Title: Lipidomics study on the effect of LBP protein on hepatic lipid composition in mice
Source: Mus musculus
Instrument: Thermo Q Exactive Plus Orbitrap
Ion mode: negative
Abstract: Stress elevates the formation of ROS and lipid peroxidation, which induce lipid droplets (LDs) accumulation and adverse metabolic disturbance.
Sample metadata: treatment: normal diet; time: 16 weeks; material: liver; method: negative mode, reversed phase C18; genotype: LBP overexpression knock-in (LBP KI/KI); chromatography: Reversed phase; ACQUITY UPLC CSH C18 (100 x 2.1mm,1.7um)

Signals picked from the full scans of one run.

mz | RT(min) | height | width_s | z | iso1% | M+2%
802.5564 | 21.68 | 5.4e4 | 14 | - | - | -
357.9230 | 21.72 | 4.7e4 | 22 | - | - | -
690.8408 | 21.72 | 4.3e4 | 10 | - | - | -
636.8186 | 21.72 | 4.2e4 | 7 | - | - | -
734.7648 | 21.74 | 6.4e4 | 31 | - | - | -
279.8549 | 21.77 | 4.3e4 | 52 | - | - | -
215.0655 | 21.79 | 4.8e4 | 58 | - | - | -
225.8956 | 21.88 | 8.9e4 | 8 | - | - | -
352.7052 | 21.88 | 6.2e4 | 19 | - | - | -
214.9924 | 21.88 | 4.6e4 | 49 | - | - | -
425.9106 | 21.88 | 4.2e4 | 97 | - | - | -
790.7781 | 21.97 | 4.6e4 | 32 | - | - | -
582.8184 | 22.00 | 1.2e5 | 75 | - | - | -
644.7862 | 22.02 | 7.0e4 | 49 | - | - | -
215.0648 | 22.06 | 4.8e4 | 52 | - | - | -
576.8004 | 22.13 | 6.4e4 | 91 | - | - | -
706.7550 | 22.13 | 4.3e4 | 26 | - | - | -
768.7874 | 22.15 | 4.4e4 | 97 | - | - | -
214.9523 | 22.17 | 4.8e4 | 81 | - | - | -
229.9965 | 22.20 | 4.7e4 | 109 | - | - | -
387.8744 | 22.24 | 4.4e4 | 34 | - | - | -
848.7474 | 22.24 | 4.3e4 | 15 | - | - | -
728.7474 | 22.27 | 4.5e4 | 92 | - | - | -
532.8398 | 22.42 | 4.2e4 | 86 | - | - | -
556.8780 | 22.45 | 4.5e4 | 46 | - | - | -
632.8141 | 22.47 | 4.7e4 | 57 | - | - | -
475.8057 | 22.47 | 4.4e4 | 90 | - | - | -
592.7732 | 22.49 | 4.3e4 | 65 | - | - | -
674.8008 | 22.56 | 5.7e4 | 14 | - | - | -
215.0236 | 22.56 | 4.8e4 | 60 | - | - | -
606.8130 | 22.56 | 4.2e4 | 59 | - | - | -
438.8707 | 22.58 | 5.5e4 | 18 | - | - | -
203.0907 | 22.58 | 4.3e4 | 30 | - | - | -
660.7598 | 22.61 | 4.6e4 | 57 | - | - | -
716.7744 | 22.63 | 5.2e4 | 17 | - | - | -
565.8490 | 22.65 | 4.4e4 | 52 | - | - | -
716.7724 | 22.92 | 4.2e4 | 22 | - | - | -
215.0670 | 22.97 | 4.4e4 | 68 | - | - | -
514.8127 | 23.06 | 4.7e4 | 11 | - | - | -
262.8046 | 23.17 | 3.2e5 | 8 | - | - | -
472.8309 | 23.17 | 2.9e5 | 5 | - | - | -
262.7670 | 23.17 | 2.5e5 | 5 | - | - | -
272.7958 | 23.17 | 2.2e5 | 5 | - | - | -
270.7988 | 23.17 | 2.0e5 | 8 | - | - | -
260.7701 | 23.17 | 1.9e5 | 5 | - | - | -
272.8336 | 23.17 | 1.8e5 | 10 | - | - | -
252.7759 | 23.17 | 1.5e5 | 5 | - | - | -
349.8645 | 23.17 | 1.4e5 | 7 | - | - | -
264.7648 | 23.17 | 1.3e5 | 5 | - | - | -
534.8004 | 23.17 | 1.3e5 | 8 | - | - | -
225.8954 | 23.17 | 1.1e5 | 14 | - | - | -
540.8178 | 23.17 | 1.1e5 | 8 | - | - | -
221.0229 | 23.17 | 1.1e5 | 8 | - | - | -
404.8431 | 23.17 | 1.1e5 | 10 | - | - | -
410.8619 | 23.17 | 1.0e5 | 10 | - | - | -
307.8537 | 23.17 | 9.7e4 | 18 | - | - | -
352.7052 | 23.17 | 8.8e4 | 16 | - | - | -
362.7341 | 23.17 | 8.8e4 | 7 | - | - | -
232.9297 | 23.17 | 8.7e4 | 12 | - | - | -
466.8133 | 23.17 | 8.6e4 | 10 | - | - | -
602.7894 | 23.17 | 8.3e4 | 5 | - | - | -
354.7022 | 23.17 | 8.1e4 | 7 | - | - | -
608.8060 | 23.17 | 7.3e4 | 11 | - | - | -
670.7756 | 23.17 | 6.3e4 | 37 | - | - | -
207.9742 | 23.17 | 5.4e4 | 14 | - | - | -
417.8520 | 23.17 | 5.3e4 | 13 | - | - | -
321.8872 | 23.17 | 5.3e4 | 27 | - | - | -
229.9354 | 23.17 | 4.9e4 | 18 | - | - | -
270.7490 | 23.17 | 4.9e4 | 9 | - | - | -
298.9999 | 23.17 | 4.3e4 | 16 | - | - | -
266.1495 | 23.20 | 5.3e4 | 28 | - | - | -
576.7901 | 23.22 | 4.5e4 | 7 | - | - | -
437.8458 | 23.29 | 4.2e4 | 20 | - | - | -
214.9521 | 23.38 | 5.0e4 | 53 | - | - | -
295.1894 | 23.38 | 4.2e4 | 37 | - | - | -
640.8364 | 23.47 | 4.7e4 | 26 | - | - | -
728.7462 | 23.60 | 4.4e4 | 22 | - | - | -
215.0674 | 23.62 | 4.5e4 | 8 | - | - | -
